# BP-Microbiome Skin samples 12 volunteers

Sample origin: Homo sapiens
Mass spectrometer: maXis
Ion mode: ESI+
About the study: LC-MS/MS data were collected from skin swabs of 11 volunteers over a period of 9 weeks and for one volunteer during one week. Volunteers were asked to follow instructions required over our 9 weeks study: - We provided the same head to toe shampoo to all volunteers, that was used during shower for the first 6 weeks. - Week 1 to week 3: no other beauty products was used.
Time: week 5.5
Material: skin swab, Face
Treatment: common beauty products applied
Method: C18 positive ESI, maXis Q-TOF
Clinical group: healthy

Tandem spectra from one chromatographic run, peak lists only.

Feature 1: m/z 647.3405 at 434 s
107.087=0.03
133.084=0.03
240.094=0.04
243.206=0.04
265.094=0.04
273.156=0.04
415.307=0.03
438.335=0.05
527.392=0.13
528.398=0.10
543.380=0.04
567.388=0.04
604.070=0.03
647.341=1.00

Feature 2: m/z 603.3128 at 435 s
133.081=0.27
213.163=0.26
231.118=0.26
265.110=0.28
269.250=0.27
288.154=0.25
323.170=0.26
365.134=0.45
429.739=0.30
483.368=0.41
485.377=0.30
523.428=0.29
601.420=0.74
603.313=1.00

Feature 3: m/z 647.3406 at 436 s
89.056=0.09
114.134=0.08
155.098=0.09
161.112=0.07
197.941=0.10
297.201=0.09
353.293=0.08
372.879=0.08
427.299=0.10
438.312=0.08
528.395=0.13
567.458=0.08
645.410=0.11
647.342=1.00

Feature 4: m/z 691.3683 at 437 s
232.104=0.11
347.251=0.21
377.296=0.13
439.354=0.10
452.341=0.10
528.383=0.10
571.412=0.24
581.061=0.10
592.428=0.09
611.474=0.12
631.447=0.09
638.575=0.13
653.506=0.10
691.366=1.00

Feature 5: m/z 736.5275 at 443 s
88.107=0.06
166.088=0.07
173.155=0.06
225.158=0.05
265.162=0.05
343.317=0.05
367.989=0.06
465.324=0.08
483.714=0.06
685.873=0.07
732.569=0.08
734.052=0.06
734.268=0.07
736.528=1.00

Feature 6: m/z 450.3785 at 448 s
85.030=0.36
97.030=0.20
123.120=0.23
127.041=0.36
135.117=0.20
145.050=1.00
145.071=0.34
161.058=0.35
163.062=0.49
163.082=0.20
180.089=0.39
281.247=0.74
282.248=0.28
435.369=0.25

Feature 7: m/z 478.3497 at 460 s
188.122=0.07
201.173=0.08
241.127=0.07
251.048=0.09
252.053=0.06
281.241=0.07
297.244=0.12
308.105=0.07
309.278=0.07
355.242=0.09
364.183=0.07
419.236=0.08
463.365=0.07
478.348=1.00

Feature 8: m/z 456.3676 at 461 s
136.829=0.17
149.059=0.22
150.069=0.17
168.120=0.13
170.121=0.17
188.129=1.00
189.133=0.21
206.138=0.41
237.232=0.19
283.266=0.13
311.267=0.14
423.309=0.16
440.855=0.14
456.369=0.72

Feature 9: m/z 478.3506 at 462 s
109.104=0.11
117.090=0.09
124.080=0.08
125.056=0.08
128.943=0.09
140.074=0.07
161.021=0.08
191.183=0.09
210.112=0.08
252.053=0.08
307.108=0.11
336.755=0.08
420.234=0.10
478.350=1.00

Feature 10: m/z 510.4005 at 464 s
91.055=0.78
127.109=0.90
133.079=0.84
175.104=0.89
195.137=1.00
307.268=0.81
310.230=0.71
340.204=0.71
347.295=0.74
355.231=0.79
376.025=0.79
424.874=0.68
465.394=0.81
498.481=0.77

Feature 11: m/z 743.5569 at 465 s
115.111=1.00
117.090=0.69
159.140=0.44
173.157=0.79
176.135=0.73
189.119=0.39
214.154=0.38
229.170=0.42
269.710=0.61
327.754=0.39
328.265=0.38
333.186=0.40
647.475=0.51
648.483=0.46

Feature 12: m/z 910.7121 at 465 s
197.116=0.12
307.205=0.12
314.217=0.13
333.723=0.13
355.684=0.11
466.350=1.00
466.770=0.12
467.352=0.26
508.365=0.12
745.488=0.12
816.685=0.14
882.303=0.14
895.211=0.12
908.643=0.13

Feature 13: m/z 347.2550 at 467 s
114.094=0.23
126.065=0.25
137.132=0.30
139.151=0.28
145.099=0.28
158.959=0.24
199.201=0.24
253.253=0.44
261.173=0.21
271.251=0.25
330.907=0.24
331.262=0.25
332.301=0.26
347.259=1.00

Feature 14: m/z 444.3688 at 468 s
95.086=0.18
123.114=0.15
160.119=0.17
165.169=0.16
170.116=0.17
187.031=0.18
188.128=1.00
189.130=0.33
207.142=0.15
313.129=0.14
427.386=0.16
428.303=0.15
433.813=0.13
444.363=0.92

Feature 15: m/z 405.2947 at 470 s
150.093=0.27
190.121=0.28
218.919=0.41
223.107=0.34
279.085=0.26
283.265=0.30
287.268=0.30
297.249=0.44
359.063=0.27
386.341=0.27
387.248=0.45
389.348=0.34
403.286=0.52
405.293=1.00

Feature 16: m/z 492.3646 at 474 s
131.082=0.10
133.090=0.13
135.082=0.09
206.136=0.09
210.114=0.27
251.053=0.11
283.263=1.00
284.266=0.13
343.335=0.10
349.269=0.09
352.266=0.10
477.376=0.15
478.380=0.13
492.369=0.15

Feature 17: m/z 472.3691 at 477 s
109.069=0.11
133.091=0.09
188.128=0.36
189.133=0.12
192.993=0.10
207.143=0.11
217.147=0.11
233.129=0.13
259.240=0.12
363.184=0.16
375.353=0.16
469.333=0.10
470.379=0.24
472.368=1.00

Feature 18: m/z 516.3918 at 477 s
146.097=0.51
149.065=1.00
307.122=0.52
314.277=0.47
394.267=0.70
403.250=0.61
410.790=0.48
432.414=0.60
458.109=0.49
463.135=0.56
495.366=0.50
496.398=0.54
497.372=0.57
514.372=0.63

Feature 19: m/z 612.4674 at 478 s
95.082=0.36
157.127=0.32
168.110=0.34
240.166=0.32
242.841=0.32
309.276=0.41
310.284=0.50
327.223=1.00
328.247=0.38
499.342=0.38
596.540=0.30
609.480=0.37
610.503=0.34
612.467=0.82

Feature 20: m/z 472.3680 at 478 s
96.081=0.05
117.004=0.07
149.059=0.08
157.087=0.06
170.118=0.09
188.129=1.00
188.164=0.14
189.134=0.12
191.142=0.06
206.136=0.37
265.253=0.06
340.320=0.09
470.383=0.46
472.374=0.12

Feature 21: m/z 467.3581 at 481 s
83.023=0.06
117.097=0.06
184.892=0.06
188.128=1.00
188.162=0.06
206.138=0.13
266.920=0.06
291.237=0.06
407.328=0.38
408.332=0.22
409.337=0.06
452.372=0.06
465.322=0.06
467.360=0.25

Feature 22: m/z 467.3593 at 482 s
90.983=0.19
95.084=0.17
102.058=0.18
161.081=0.18
188.127=1.00
194.199=0.15
206.140=0.25
273.140=0.17
407.329=0.94
408.330=0.30
425.292=0.16
452.362=0.16
465.317=0.33
467.362=0.24

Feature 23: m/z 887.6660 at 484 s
117.092=0.28
118.091=0.17
157.090=0.18
173.154=1.00
175.136=0.17
177.139=0.20
191.159=0.16
217.141=0.17
231.195=0.26
233.173=0.17
249.206=0.19
289.236=0.21
425.309=0.19
492.363=0.18

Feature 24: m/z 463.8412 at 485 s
115.113=1.00
117.093=0.22
173.151=0.78
175.133=0.27
185.135=0.37
214.155=0.36
215.121=0.19
231.197=0.45
243.189=0.25
369.248=0.19
395.329=0.20
452.847=0.26
452.920=0.25
456.328=0.24

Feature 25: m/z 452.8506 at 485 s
81.032=0.46
99.083=0.36
115.076=0.32
115.112=0.95
117.090=1.00
140.069=0.30
173.152=0.71
174.143=0.31
175.135=0.71
231.198=0.52
233.177=0.50
239.147=0.47
291.212=0.30
438.408=0.34

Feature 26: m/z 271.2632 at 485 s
85.101=0.59
86.076=0.26
97.103=0.34
109.107=0.25
111.080=0.25
157.973=0.30
184.889=0.31
189.119=0.26
199.162=0.30
209.181=0.29
254.220=0.26
255.235=0.27
256.268=0.28
271.266=1.00

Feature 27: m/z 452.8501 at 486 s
81.034=0.29
115.111=1.00
117.091=0.69
173.155=0.91
175.133=0.65
185.132=0.31
203.160=0.32
214.154=0.32
233.173=0.41
234.177=0.30
262.972=0.30
269.717=0.30
380.301=0.34
450.304=0.42

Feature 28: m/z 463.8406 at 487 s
81.030=0.32
97.037=0.19
115.113=1.00
117.091=0.42
173.153=0.81
174.159=0.34
185.134=0.19
214.154=0.36
233.180=0.20
241.199=0.21
271.149=0.19
291.201=0.27
329.253=0.22
429.293=0.20

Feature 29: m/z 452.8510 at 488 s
115.111=0.42
116.112=0.23
117.088=0.69
117.110=0.27
118.097=0.32
173.154=1.00
175.132=0.65
185.131=0.42
204.153=0.26
214.154=0.26
231.194=0.36
233.173=0.33
281.268=0.22
320.232=0.24

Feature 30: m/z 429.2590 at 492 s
158.979=0.05
183.174=0.05
208.918=0.05
217.064=0.05
232.031=0.05
259.207=0.09
283.296=0.08
313.872=0.05
413.372=0.12
423.269=0.09
427.255=0.06
427.302=0.07
427.356=0.07
429.260=1.00

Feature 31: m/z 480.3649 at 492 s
101.057=0.24
107.085=0.22
111.128=0.20
133.102=0.25
155.145=0.16
160.116=0.24
216.921=0.16
244.215=0.21
283.259=0.17
321.201=0.17
353.236=0.17
413.288=0.19
441.231=0.19
480.367=1.00

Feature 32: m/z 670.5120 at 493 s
133.084=0.18
157.097=0.17
161.134=0.18
175.128=0.25
179.120=0.17
216.067=0.19
244.167=0.23
249.139=0.18
267.235=0.19
347.088=0.18
447.287=0.26
555.707=0.20
667.972=0.21
670.512=1.00

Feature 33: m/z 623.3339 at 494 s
117.090=0.11
155.113=0.11
161.104=0.11
162.105=0.13
199.033=0.13
221.090=0.15
255.845=0.14
263.824=0.14
313.769=0.12
329.171=0.11
351.744=0.12
407.312=0.12
469.204=0.12
623.333=1.00

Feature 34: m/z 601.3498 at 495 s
135.045=1.00
135.071=0.16
136.045=0.19
140.069=0.13
161.059=0.18
161.096=0.90
161.127=0.13
162.096=0.20
169.885=0.19
201.240=0.18
239.107=0.22
260.862=0.14
269.116=0.16
295.171=0.46

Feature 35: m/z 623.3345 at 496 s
115.154=0.22
124.077=0.18
133.086=0.18
135.043=0.30
161.094=0.34
191.079=0.19
225.086=0.18
317.162=0.18
318.153=0.16
398.121=0.16
437.214=0.18
467.214=0.25
575.082=0.16
623.333=1.00

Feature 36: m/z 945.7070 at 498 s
115.114=0.27
116.116=0.22
117.090=0.48
127.882=0.14
134.120=0.16
173.152=1.00
191.205=0.15
231.198=0.66
249.207=0.20
289.239=0.19
294.257=0.15
307.242=0.22
347.276=0.16
541.399=0.15

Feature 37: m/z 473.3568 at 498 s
87.050=0.33
115.112=0.66
117.090=0.89
145.128=0.36
149.135=0.29
158.108=0.39
173.154=0.51
175.136=1.00
233.175=0.42
234.183=0.37
245.232=0.30
284.817=0.33
287.062=0.36
292.222=0.34

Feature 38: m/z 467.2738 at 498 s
133.100=0.19
168.038=0.23
183.214=0.20
209.091=0.18
272.040=0.23
284.904=0.21
305.702=0.22
378.179=0.19
449.352=0.18
455.886=0.20
464.333=0.20
465.246=0.21
465.382=0.29
467.275=1.00

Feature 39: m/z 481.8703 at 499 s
81.031=0.15
99.080=0.15
101.096=0.27
115.111=1.00
117.093=0.51
118.094=0.20
173.154=0.72
175.133=0.42
177.145=0.15
231.195=0.34
233.176=0.28
289.237=0.26
307.249=0.22
349.255=0.20

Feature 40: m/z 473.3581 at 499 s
115.075=0.35
115.110=0.83
117.090=1.00
137.102=0.26
172.943=0.25
173.154=0.49
174.148=0.33
175.130=0.50
176.132=0.31
215.124=0.43
233.174=0.28
349.275=0.27
391.304=0.26
407.400=0.31

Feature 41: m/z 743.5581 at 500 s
115.110=0.26
117.091=0.30
173.153=1.00
175.132=0.42
178.881=0.15
184.900=0.16
232.199=0.22
233.174=0.15
243.186=0.20
269.714=0.32
270.230=0.16
270.720=0.17
298.740=0.36
348.296=0.14

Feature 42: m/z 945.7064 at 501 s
115.075=0.21
115.112=0.58
117.092=0.51
173.153=1.00
231.195=0.45
233.170=0.39
238.047=0.22
243.162=0.23
249.204=0.46
249.246=0.28
274.185=0.23
447.247=0.24
902.242=0.23
943.984=0.34

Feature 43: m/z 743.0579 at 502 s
101.095=0.50
115.112=0.79
117.089=0.55
133.084=0.50
173.153=0.89
231.197=0.51
233.174=1.00
269.716=0.61
272.119=0.82
272.197=0.53
289.235=0.50
301.210=0.45
309.243=0.48
311.292=0.54

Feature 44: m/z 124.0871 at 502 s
123.043=0.49
124.035=0.44
124.090=1.00

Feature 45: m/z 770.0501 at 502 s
117.088=0.53
163.086=0.48
191.131=1.00
215.128=0.60
327.211=0.61
333.193=0.50
338.124=0.50
359.266=0.56
435.213=0.62
455.274=0.82
456.273=0.69
457.275=0.69
659.133=0.53
761.074=0.56

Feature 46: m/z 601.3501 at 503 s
161.061=0.45
188.958=0.25
189.054=0.97
190.059=0.36
206.137=0.27
256.109=0.95
257.106=0.29
266.248=0.26
295.095=0.52
321.147=0.49
423.306=0.26
471.216=1.00
472.220=0.30
582.512=0.35

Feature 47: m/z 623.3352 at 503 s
133.091=0.11
158.961=0.10
173.098=0.11
209.108=0.10
242.850=0.10
243.160=0.10
313.266=0.11
322.906=0.11
410.331=0.10
511.211=0.47
513.235=0.10
588.430=0.10
606.800=0.10
623.336=1.00

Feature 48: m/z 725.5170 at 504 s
89.062=0.26
117.088=0.22
133.085=0.61
155.098=0.23
177.113=0.22
188.107=0.23
215.127=0.22
215.150=0.19
378.307=0.19
468.326=0.19
501.366=0.23
525.321=0.20
692.987=0.22
725.527=1.00

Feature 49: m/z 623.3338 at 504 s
183.101=0.13
233.041=0.13
237.839=0.14
250.119=0.13
258.942=0.14
270.168=0.14
276.161=0.16
301.207=0.15
359.330=0.15
386.838=0.13
511.214=0.20
511.260=0.13
516.736=0.15
623.331=1.00

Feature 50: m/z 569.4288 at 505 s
115.111=0.32
157.122=1.00
158.090=0.28
161.102=0.28
164.146=0.31
264.182=0.32
281.255=0.31
342.871=0.29
377.789=0.34
389.285=0.42
484.952=0.31
553.436=0.30
561.425=0.31
566.433=0.29

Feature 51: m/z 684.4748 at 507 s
117.093=0.84
125.056=0.63
133.084=0.51
177.112=0.96
261.191=0.50
270.706=0.59
299.725=0.51
544.368=0.63
598.455=0.55
673.479=0.55
675.497=0.57
681.501=1.00
681.985=0.55
684.474=0.53

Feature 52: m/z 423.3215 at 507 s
101.061=0.22
119.084=0.21
142.126=0.19
149.062=0.21
174.991=0.21
184.984=0.22
358.325=0.19
377.226=0.19
395.229=0.52
398.244=0.28
400.230=0.20
402.229=0.23
421.308=0.21
423.327=1.00

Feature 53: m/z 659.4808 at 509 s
107.087=0.25
117.091=0.31
124.088=0.30
127.152=0.29
133.090=0.52
141.073=0.26
255.235=0.24
341.360=0.27
347.719=0.24
518.894=0.27
607.079=0.27
656.488=0.28
657.389=0.26
659.484=1.00

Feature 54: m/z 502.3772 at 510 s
95.049=0.46
101.072=0.38
115.077=0.37
115.108=0.81
117.094=0.97
147.122=0.34
173.152=0.39
175.132=1.00
233.169=0.62
291.220=0.35
293.225=0.49
299.267=0.48
337.134=0.52
367.272=0.40

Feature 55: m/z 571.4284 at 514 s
143.111=0.60
177.109=0.58
220.121=0.65
241.208=0.65
268.963=0.66
271.109=0.62
436.770=0.64
562.911=0.84
563.904=1.00
565.381=0.64
567.214=0.57
568.445=0.72
569.446=0.58
571.429=0.90

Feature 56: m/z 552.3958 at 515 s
89.059=0.48
133.087=0.89
232.136=0.47
341.341=0.57
414.768=0.55
417.239=0.52
421.235=0.64
540.903=0.45
541.398=1.00
543.379=0.70
543.894=0.41
549.379=0.87
550.397=0.44
552.393=0.56

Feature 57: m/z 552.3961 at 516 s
89.069=0.41
113.062=0.45
117.090=0.42
133.083=1.00
153.089=0.36
173.161=0.38
221.150=0.40
254.144=0.40
492.666=0.37
507.429=0.40
521.342=0.37
540.978=0.37
549.411=0.49
549.920=0.41

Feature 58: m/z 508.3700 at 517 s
124.082=0.51
133.086=0.76
134.090=0.52
166.092=0.48
177.111=0.50
210.119=0.67
254.145=0.56
336.259=0.54
371.231=0.43
373.214=1.00
497.383=0.89
499.355=0.98
499.859=0.50
508.368=0.76

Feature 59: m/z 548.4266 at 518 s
115.111=1.00
117.089=0.44
173.152=0.75
186.118=0.28
231.196=0.47
232.128=0.26
233.173=0.45
272.197=0.27
290.728=0.26
328.268=0.33
474.333=0.32
538.430=0.27
539.902=0.62
539.942=0.27

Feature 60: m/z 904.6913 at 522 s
254.866=0.46
269.253=0.74
275.916=0.46
457.287=1.00
458.364=0.50
469.295=0.65
546.940=0.49
553.370=0.51
553.875=0.43
733.529=0.53
855.772=0.55
900.332=0.61
902.615=0.41
904.700=0.96

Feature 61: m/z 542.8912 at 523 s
81.032=0.34
115.112=0.81
116.115=0.16
117.092=0.78
173.154=1.00
175.133=0.50
185.132=0.20
214.156=0.28
231.196=0.22
233.174=0.26
243.175=0.16
272.199=0.14
289.239=0.18
291.221=0.17

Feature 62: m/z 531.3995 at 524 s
89.057=0.20
109.100=0.27
115.111=0.32
117.091=1.00
145.936=0.24
173.116=0.20
174.150=0.28
175.130=0.48
233.174=0.29
291.218=0.24
313.272=0.22
349.265=0.27
477.408=0.23
529.366=0.33

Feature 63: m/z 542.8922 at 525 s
81.032=0.36
115.077=0.22
115.112=1.00
117.092=0.61
173.153=0.99
174.157=0.26
175.134=0.30
185.136=0.21
214.154=0.41
231.194=0.40
233.174=0.25
243.176=0.15
289.237=0.13
291.227=0.19

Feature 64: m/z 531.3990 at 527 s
107.087=0.54
115.113=1.00
117.090=0.78
125.978=0.62
137.106=0.50
173.171=0.53
174.156=0.59
175.173=0.54
209.064=0.56
231.193=0.50
232.201=0.52
289.235=0.65
338.106=0.52
465.345=0.53

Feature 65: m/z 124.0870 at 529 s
123.085=0.17
123.960=0.15
124.088=1.00
124.359=0.06

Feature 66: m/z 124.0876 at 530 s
111.082=0.01
124.087=1.00

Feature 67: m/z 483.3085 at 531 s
107.965=0.11
139.113=0.11
171.139=0.11
183.211=0.11
199.136=0.12
210.080=0.12
277.212=0.11
325.214=0.10
344.983=0.10
400.986=0.16
436.969=0.12
467.318=0.12
480.514=0.13
483.307=1.00

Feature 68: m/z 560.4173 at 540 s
101.095=0.67
117.091=1.00
120.999=0.55
159.119=0.71
168.980=0.56
173.150=0.82
174.162=0.62
203.168=0.69
233.171=0.53
261.141=0.53
277.209=0.61
354.968=0.58
462.258=0.57
489.824=0.76

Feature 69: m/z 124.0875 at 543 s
123.086=0.07
123.103=0.07
123.964=0.11
124.038=0.09
124.064=0.09
124.087=1.00

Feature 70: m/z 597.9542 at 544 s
101.096=0.23
115.112=0.88
117.093=0.79
159.138=0.22
173.154=1.00
174.156=0.23
175.133=0.54
176.136=0.19
185.130=0.23
231.197=0.54
233.173=0.38
269.720=0.20
298.744=0.19
445.314=0.24

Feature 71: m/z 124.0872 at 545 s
118.067=0.12
124.087=1.00

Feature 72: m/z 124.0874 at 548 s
105.957=0.11
124.086=1.00

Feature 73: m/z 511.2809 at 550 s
80.948=0.13
89.057=0.13
125.960=0.10
142.938=1.00
142.961=0.16
162.949=0.11
184.892=0.20
212.189=0.09
226.951=0.10
244.952=0.10
250.890=0.14
381.803=0.11
465.375=0.11
511.283=0.30

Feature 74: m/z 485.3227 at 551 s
80.948=0.07
97.101=0.06
109.100=0.06
148.932=0.06
150.135=0.07
202.172=0.06
228.908=0.06
248.810=0.07
280.908=0.06
404.737=0.08
425.854=0.07
441.289=0.06
483.394=0.09
485.323=1.00

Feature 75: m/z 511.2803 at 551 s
99.044=0.17
115.105=0.16
142.939=1.00
144.933=0.24
160.950=0.28
195.137=0.16
226.894=0.16
274.956=0.18
285.112=0.18
302.053=0.20
393.261=0.16
424.788=0.18
495.410=0.19
511.279=0.46

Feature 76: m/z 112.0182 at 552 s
88.004=1.00
106.016=0.43
107.012=0.91
109.019=0.93

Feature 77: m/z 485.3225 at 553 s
101.062=0.14
176.155=0.13
184.900=0.22
215.168=0.13
232.898=0.12
303.249=0.14
316.840=0.16
328.805=0.14
358.772=0.13
420.774=0.14
447.722=0.15
475.962=0.20
483.391=0.12
485.323=1.00

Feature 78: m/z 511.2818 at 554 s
135.089=0.08
135.114=0.07
142.939=1.00
160.947=0.09
162.943=0.08
189.132=0.11
203.179=0.10
206.891=0.08
300.848=0.09
309.239=0.10
404.372=0.07
491.377=0.08
509.372=0.14
511.283=0.14

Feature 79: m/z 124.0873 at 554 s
91.536=0.12
124.087=1.00

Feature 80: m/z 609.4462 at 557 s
101.095=0.27
115.112=1.00
162.907=0.23
173.154=0.74
214.155=0.24
270.215=0.24
272.196=0.27
301.216=0.45
313.199=0.31
405.308=0.26
598.437=0.28
600.430=0.44
607.491=0.24
609.449=0.40

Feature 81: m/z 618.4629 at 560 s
107.965=0.26
115.112=0.53
117.092=1.00
134.099=0.29
157.122=0.33
163.010=0.30
173.152=0.46
175.131=0.26
207.914=0.28
233.176=0.48
243.172=0.40
299.275=0.27
535.642=0.29
615.938=0.34

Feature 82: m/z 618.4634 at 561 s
101.095=0.42
102.099=0.67
110.110=0.42
115.111=0.64
117.091=1.00
152.952=0.37
173.152=0.66
175.131=0.42
199.168=0.47
204.161=0.45
233.170=0.72
269.724=0.37
272.710=0.38
291.216=0.59

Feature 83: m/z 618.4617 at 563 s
115.113=1.00
117.094=0.37
149.130=0.20
159.134=0.20
173.156=0.40
174.155=0.28
175.131=0.21
176.132=0.22
228.232=0.19
233.183=0.28
291.220=0.24
349.276=0.22
416.268=0.23
548.472=0.22

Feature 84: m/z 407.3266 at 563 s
90.976=0.24
96.923=0.18
120.052=0.26
173.148=0.16
179.989=0.20
195.129=0.26
221.184=0.20
238.907=0.24
255.175=0.20
343.320=0.13
362.980=0.19
364.834=0.13
407.329=1.00

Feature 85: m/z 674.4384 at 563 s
115.077=0.17
208.910=0.15
284.810=0.19
331.214=0.15
369.353=0.27
427.316=0.18
429.286=0.16
445.374=0.15
462.694=0.19
640.445=1.00
640.948=0.78
641.446=0.60
641.943=0.27
642.457=0.18

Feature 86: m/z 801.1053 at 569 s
101.098=0.25
115.113=0.51
117.091=0.24
173.153=1.00
174.151=0.23
175.136=0.28
182.892=0.17
231.195=0.37
233.175=0.31
243.176=0.19
289.235=0.25
327.769=0.27
683.819=0.18
798.604=0.19

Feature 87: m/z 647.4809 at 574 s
98.987=0.39
117.090=0.56
150.140=0.36
173.156=0.74
174.153=0.33
175.131=1.00
176.139=0.36
233.174=0.45
242.838=0.34
243.942=0.33
297.187=0.34
335.763=0.40
372.990=0.33
510.869=0.35

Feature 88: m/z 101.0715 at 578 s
91.143=0.34
101.073=1.00

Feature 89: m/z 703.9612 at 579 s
100.076=0.25
173.151=0.38
177.116=0.25
215.145=0.27
269.248=0.36
285.818=0.27
331.230=0.22
383.227=0.22
566.075=0.23
669.472=1.00
669.968=0.57
670.466=0.45
671.307=0.23
701.530=0.25

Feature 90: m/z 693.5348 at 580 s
115.109=0.73
117.093=0.34
181.880=0.33
214.155=0.35
243.173=0.39
255.230=0.33
269.724=0.40
281.249=0.35
289.229=0.37
291.221=0.35
318.897=0.41
365.276=0.37
685.531=0.36
693.537=1.00

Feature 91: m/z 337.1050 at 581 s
132.988=0.33
135.117=0.24
151.011=0.33
190.898=0.23
226.946=0.19
242.866=0.34
264.904=0.25
269.861=0.41
269.887=0.32
300.821=0.13
300.876=0.43
335.232=0.32
337.106=1.00
